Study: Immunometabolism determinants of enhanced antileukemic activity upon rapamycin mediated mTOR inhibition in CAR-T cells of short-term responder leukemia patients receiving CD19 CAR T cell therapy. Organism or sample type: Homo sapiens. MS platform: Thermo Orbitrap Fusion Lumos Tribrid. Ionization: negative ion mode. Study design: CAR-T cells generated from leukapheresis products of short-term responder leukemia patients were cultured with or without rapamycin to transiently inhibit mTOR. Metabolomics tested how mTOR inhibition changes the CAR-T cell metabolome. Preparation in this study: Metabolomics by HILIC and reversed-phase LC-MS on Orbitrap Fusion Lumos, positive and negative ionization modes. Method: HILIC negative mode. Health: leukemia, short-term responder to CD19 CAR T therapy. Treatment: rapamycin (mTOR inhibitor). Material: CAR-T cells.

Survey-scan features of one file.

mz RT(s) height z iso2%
254.984 744 5.4e4 - -
79.957 744 5.2e4 - -
129.019 744 1.4e5 - -
103.004 744 1.4e5 - -
88.988 744 1.1e5 - -
85.030 744 8.5e4 - -
351.014 744 7.7e4 - -
145.014 744 5.2e4 - -
472.988 744 5.1e4 - -
429.023 744 5.0e4 - -
189.041 744 5.0e4 - -
293.099 744 4.8e4 - -
203.056 744 4.2e4 - -
457.022 745 1.6e5 - -
435.040 745 1.5e5 - -
451.005 745 6.7e4 - -
347.040 745 6.0e4 - -
328.059 745 4.8e4 - -
132.038 745 4.4e4 - -
385.964 745 3.5e5 - -
407.946 745 1.4e5 - -
281.970 745 7.8e4 - -
146.033 745 4.9e4 - -
146.060 745 4.1e4 - -
306.077 746 3.0e5 1 -
146.051 746 2.0e5 - -
146.053 746 1.8e5 - -
363.982 746 1.5e5 - -
146.056 746 9.0e4 - -
267.969 746 7.6e4 - -
505.923 746 7.4e4 - -
299.943 746 6.8e4 - -
348.971 746 6.3e4 - -
379.947 746 5.8e4 - -
401.929 746 5.7e4 - -
202.946 746 4.9e4 - -
324.051 746 4.7e4 - -
396.854 746 4.4e4 - -
296.020 746 4.2e4 - -
113.021 746 3.3e5 - -
456.847 746 1.4e5 - -
96.960 747 4.0e5 - -
88.988 747 1.8e5 - -
421.006 747 7.9e4 - -
194.937 747 1.1e5 - -
146.010 747 5.9e4 - -
268.983 748 1.4e5 - -
96.965 748 1.4e5 - -
444.033 748 1.3e5 - -
266.968 748 5.6e4 - -
114.028 749 4.8e5 - -
241.012 749 1.8e5 - -
177.034 749 6.8e4 - -
211.001 749 6.4e4 - -
338.989 749 6.3e4 - -
424.966 749 5.0e4 - -
138.980 749 4.9e4 - -
176.028 749 4.1e4 - -
326.989 749 2.8e5 - -
194.938 749 1.7e5 - -
191.028 749 1.0e5 - -
186.965 749 8.1e4 - -
194.960 749 6.7e4 - -
256.918 749 5.5e4 - -
191.033 749 5.3e4 - -
195.058 749 5.2e4 - -
316.910 749 5.0e4 - -
330.880 749 4.3e4 - -
158.925 750 3.0e5 - -
510.860 750 2.7e5 - -
88.988 750 2.7e5 - -
394.847 750 1.8e5 - -
173.009 750 1.6e5 - -
428.848 750 1.5e5 - -
488.878 750 1.3e5 - -
610.801 750 1.1e5 - -
316.869 750 1.0e5 - -
352.890 750 9.4e4 - -
159.965 750 8.6e4 - -
608.837 750 8.1e4 - -
432.857 750 7.6e4 - -
232.902 750 5.3e4 - -
88.048 750 4.2e4 - -
436.828 750 1.2e5 - -
132.030 750 1.2e5 - -
197.895 750 9.5e4 - -
534.805 750 9.4e4 - -
376.927 750 6.8e4 - -
273.038 750 4.6e4 - -
512.823 751 4.1e5 1 6
113.021 751 3.3e5 - -
121.030 751 2.2e5 - -
316.968 751 1.6e5 - -
256.910 751 1.0e5 - -
444.820 751 5.6e4 - -
203.031 751 5.3e4 - -
237.902 751 5.0e4 - -
624.802 751 4.8e4 - -
200.986 751 4.4e4 - -
218.933 751 4.1e4 - -
197.049 751 3.8e5 - -
75.009 751 3.2e5 - -
85.004 751 2.5e5 - -
210.963 751 1.7e5 - -
312.943 751 1.3e5 - -
446.821 751 1.3e5 - -
274.872 751 5.5e4 - -
415.846 751 4.8e4 - -
632.783 751 4.7e4 - -
132.868 752 1.7e5 - -
133.014 753 3.6e5 - -
115.040 753 2.4e5 - -
194.938 753 2.1e5 - -
296.895 753 1.1e5 - -
89.021 753 6.7e4 - -
194.901 753 4.4e4 - -
101.024 753 1.9e5 - -
115.004 753 1.7e5 - -
291.084 753 1.6e5 - -
526.825 753 9.6e4 - -
279.015 753 8.9e4 - -
356.862 753 8.6e4 - -
474.813 753 4.9e4 - -
117.019 754 3.1e5 - -
630.819 754 1.2e5 - -
96.965 754 1.0e5 - -
312.860 754 7.1e4 - -
454.839 754 5.4e4 - -
116.983 754 4.8e4 - -
114.028 754 5.0e5 - -
113.021 754 3.3e5 - -
96.973 754 2.5e5 - -
88.988 754 2.5e5 - -
195.055 754 1.3e5 - -
191.030 754 1.1e5 - -
348.843 754 7.3e4 - -
243.864 754 6.6e4 - -
304.061 754 6.2e4 - -
226.987 754 5.3e4 - -
338.917 754 4.9e4 - -
448.816 754 4.3e4 - -
314.880 755 3.1e5 - -
532.842 755 2.1e5 - -
296.870 755 8.8e4 - -
131.035 755 7.6e4 - -
271.046 755 4.9e4 - -
300.049 755 4.4e4 - -
151.055 756 4.4e4 - -
322.045 757 3.4e5 - -
194.938 757 2.2e5 - -
193.024 757 2.0e5 - -
230.007 757 1.0e5 - -
191.012 757 1.0e5 - -
195.031 757 5.1e4 - -
114.028 757 4.5e5 - -
434.865 757 3.3e5 - -
85.004 757 2.1e5 - -
115.004 757 1.8e5 - -
330.871 757 1.7e5 - -
212.971 757 1.5e5 - -
303.084 757 1.4e5 - -
195.035 757 1.3e5 - -
255.913 757 1.2e5 - -
420.022 757 8.6e4 - -
168.991 757 8.5e4 - -
212.910 757 7.7e4 - -
285.073 757 6.2e4 - -
386.034 757 5.5e4 - -
401.061 757 5.5e4 - -
548.808 757 5.4e4 - -
251.989 757 4.4e4 - -
318.877 758 1.3e5 - -
88.040 758 1.1e5 - -
176.943 759 9.4e4 - -
202.939 759 4.5e4 - -
96.973 759 1.7e5 - -
94.981 759 1.4e5 - -
271.057 759 1.3e5 - -
131.035 759 7.3e4 - -
289.068 760 2.1e5 1 -
195.036 760 1.0e5 - -
276.895 760 8.3e4 - -
460.028 760 5.9e4 - -
94.981 761 1.3e5 - -
96.975 761 9.9e4 - -
554.823 761 5.6e4 - -
166.975 761 4.3e4 - -
274.105 763 5.8e4 - -
325.035 764 1.0e5 1 -
450.830 764 9.3e4 - -
232.953 764 8.1e4 - -
252.952 764 7.4e4 - -
175.947 764 7.3e4 - -
116.929 764 2.7e5 - -
290.100 766 4.5e4 - -
114.028 767 4.3e5 - -
116.929 767 2.7e5 - -
96.976 767 1.4e5 - -
234.914 768 2.0e5 - -
252.924 768 1.9e5 - -
131.035 768 6.9e4 - -
467.036 768 5.4e4 - -
445.054 768 2.2e5 1 -
391.041 768 5.2e4 - -
289.033 768 4.4e4 - -
265.929 769 1.2e5 1 -
246.950 769 9.2e4 - -
271.082 769 8.0e4 - -
198.983 770 2.6e5 - -
94.981 770 1.3e5 - -
293.063 770 9.2e4 - -
204.015 770 5.2e4 - -
378.982 770 4.7e4 - -
133.014 770 3.2e5 - -
131.083 770 1.1e5 - -
357.000 770 8.7e4 - -
337.083 771 3.7e5 1 -
196.976 771 3.6e5 1 6
320.063 771 1.2e5 - -
302.052 771 7.4e4 - -
145.098 772 1.2e5 - -
336.878 773 1.3e5 - -
356.990 773 4.7e4 - -
358.860 773 4.2e4 - -
272.915 773 4.1e4 - -
79.957 773 1.6e5 - -
252.943 773 6.7e4 - -
196.933 773 6.1e4 - -
174.938 774 4.3e5 - -
216.919 774 4.1e5 - -
565.049 774 3.0e5 1 -
216.910 774 2.6e5 - -
97.959 774 1.5e5 - -
254.904 774 1.4e5 - -
265.920 774 1.3e5 - -
314.896 774 1.1e5 - -
196.923 774 9.6e4 - -
200.945 774 5.5e4 - -
178.963 774 5.1e4 - -
336.868 774 5.0e4 - -
238.901 775 1.1e5 - -
96.965 775 1.0e5 - -
96.956 775 8.3e4 - -
270.926 775 4.3e4 - -
131.035 777 7.5e4 - -
102.010 777 4.2e4 - -
237.989 778 4.2e4 - -
132.030 778 2.1e5 - -
258.950 778 4.8e4 - -
234.914 779 2.0e5 - -
231.979 779 1.5e5 - -
259.971 779 4.5e4 - -
314.880 779 4.3e4 - -
191.012 779 8.3e4 - -
456.846 779 7.8e4 - -
338.067 780 3.0e5 1 -
115.040 780 2.1e5 - -
346.843 780 4.4e4 - -
131.035 781 8.2e4 - -
88.988 781 2.3e5 - -
195.053 781 1.0e5 - -
96.973 781 9.3e4 - -
96.973 782 6.9e4 - -
115.040 783 2.1e5 - -
191.012 783 6.0e4 - -
114.028 783 3.6e5 - -
132.030 783 1.8e5 - -
140.012 783 1.5e5 - -
312.891 783 4.4e4 - -
195.031 783 4.3e4 - -
96.976 785 1.8e5 - -
202.946 785 6.9e4 - -
98.972 786 2.3e5 - -
132.868 786 2.3e5 - -
132.030 786 1.7e5 - -
115.040 786 2.1e5 - -
252.924 787 2.0e5 - -
298.932 787 1.2e5 - -
239.017 787 1.6e5 1 10
238.911 787 5.6e4 - -
260.976 788 9.4e4 - -
131.035 789 9.3e4 - -
256.961 791 5.7e4 - -
178.973 792 4.9e5 - -
96.973 792 7.5e4 - -
154.062 793 7.1e4 - -
425.081 793 6.2e4 - -
263.940 793 6.1e4 - -
101.024 793 2.0e5 - -
280.036 793 7.0e4 - -
121.030 794 2.1e5 - -
310.902 794 4.2e4 - -
274.904 794 7.6e4 - -
237.091 794 4.5e4 - -
236.948 795 7.0e4 - -
191.012 795 4.4e4 - -
103.004 796 1.2e5 - -
282.958 796 4.7e4 - -
176.950 796 4.2e4 - -
131.035 797 1.1e5 - -
96.973 797 6.2e4 - -
368.825 797 4.5e4 - -
168.043 798 1.3e5 - -
72.993 799 1.7e5 - -
121.030 799 2.0e5 - -
242.080 799 1.7e5 - -
132.868 800 2.3e5 - -
101.024 801 2.2e5 - -
94.981 801 1.8e5 - -
115.040 802 2.3e5 - -
96.976 802 1.9e5 - -
96.973 802 6.9e4 - -
101.024 803 2.0e5 - -
231.088 804 4.1e4 - -
115.040 805 2.2e5 - -
154.947 806 1.6e5 - -
173.958 806 9.1e4 - -
196.994 806 1.2e5 - -
184.010 807 1.1e5 - -
131.035 807 1.3e5 - -
220.971 807 4.6e4 - -
96.976 808 1.2e5 - -
94.981 808 2.0e5 - -
119.017 808 2.0e5 - -
129.056 808 1.8e5 - -
130.957 808 5.7e4 - -
273.891 808 4.9e4 - -
115.040 809 2.2e5 - -
238.981 809 2.1e5 1 12
298.919 809 6.1e4 - -
342.967 809 5.5e4 - -
260.963 809 1.8e5 1 14
178.960 809 1.1e5 - -
336.950 809 7.5e4 - -
258.926 809 4.1e4 - -
117.019 810 4.7e5 1 -
283.029 810 1.6e5 - -
254.949 810 8.6e4 1 -
236.992 810 2.1e5 1 -
129.056 811 1.7e5 - -
359.015 811 9.3e4 - -
235.954 811 4.8e4 - -
94.981 812 2.0e5 - -
115.040 813 2.3e5 - -
121.044 813 1.5e5 - -
85.004 814 3.8e5 - -
96.976 815 1.1e5 - -
94.981 815 1.9e5 - -
96.976 816 1.1e5 - -
133.014 817 2.5e5 - -
101.024 818 1.9e5 - -
132.868 820 2.4e5 - -
115.040 820 2.4e5 - -
136.863 820 7.5e4 - -
121.044 820 1.4e5 - -
96.976 821 1.2e5 - -
237.871 821 7.2e4 - -
115.040 821 2.3e5 - -
121.030 822 2.2e5 - -
87.009 822 1.9e5 - -
101.024 822 1.8e5 - -
129.056 822 1.7e5 - -
132.868 825 2.2e5 - -
308.887 825 5.0e4 - -
239.871 825 4.3e4 - -
133.014 827 2.0e5 - -
101.024 827 1.8e5 - -
374.917 828 5.9e4 - -
132.868 828 2.2e5 - -
129.056 829 1.8e5 - -
234.872 829 6.7e4 - -
96.976 829 1.2e5 - -
121.030 830 2.2e5 - -
240.871 830 1.0e5 - -
242.873 830 4.5e4 - -
236.870 830 4.3e4 - -
101.024 830 1.8e5 - -
210.910 831 3.0e5 - -
121.044 831 1.4e5 - -
131.035 831 1.1e5 - -
238.870 831 7.8e4 - -
254.959 835 2.5e5 - -
101.024 836 1.8e5 - -
129.056 837 1.8e5 - -
96.976 837 1.1e5 - -
202.987 837 5.8e4 - -
87.009 839 1.8e5 - -
101.024 839 1.8e5 - -
94.981 840 1.6e5 - -
276.940 840 1.3e5 - -
374.992 840 9.6e4 1 -
121.030 840 2.1e5 - -
87.009 841 1.9e5 - -
220.996 841 7.3e4 - -
292.914 841 1.9e5 - -
233.979 841 1.7e5 - -
230.980 841 1.6e5 - -
390.965 841 1.2e5 - -
131.035 841 9.5e4 - -
368.900 842 9.0e4 - -
